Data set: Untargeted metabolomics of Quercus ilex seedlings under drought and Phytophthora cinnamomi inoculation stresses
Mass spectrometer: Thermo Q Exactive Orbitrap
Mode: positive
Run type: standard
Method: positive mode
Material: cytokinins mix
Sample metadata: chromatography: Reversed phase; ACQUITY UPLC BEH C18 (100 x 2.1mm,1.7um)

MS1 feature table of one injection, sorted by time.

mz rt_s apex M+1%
591.4950 777 8.3e5 -
143.0677 777 5.1e5 -
129.0030 777 4.7e5 -
90.0912 777 3.4e5 -
173.0348 778 7.7e5 -
124.0755 778 5.5e5 -
133.0397 779 9.7e5 -
231.9636 779 4.7e5 -
195.0175 780 1.5e6 -
169.0831 780 1.0e6 -
233.0477 780 7.0e5 -
187.0077 780 5.1e5 -
617.5105 780 9.5e5 -
927.6918 780 5.5e5 -
256.8894 780 5.3e5 -
197.0781 781 1.5e6 -
176.1278 781 1.1e6 -
372.8811 781 8.1e5 -
330.9409 781 6.0e5 -
242.8726 782 7.7e5 -
118.9816 783 1.5e6 -
298.9150 783 1.4e6 -
252.9166 783 1.1e6 -
149.0200 783 1.0e6 -
366.8647 783 9.6e5 -
314.9309 783 8.8e5 -
171.0737 783 6.0e5 -
259.0937 783 5.0e5 -
337.2345 783 4.3e5 -
88.9523 783 1.2e6 -
217.0744 783 1.2e6 -
116.9913 783 1.2e6 -
217.9824 783 9.5e5 -
132.9520 783 8.3e5 -
434.8516 783 6.6e5 -
206.9873 784 1.3e6 -
218.9938 784 1.2e6 -
131.1064 784 1.2e6 -
249.0642 784 8.7e5 -
173.9611 784 8.6e5 -
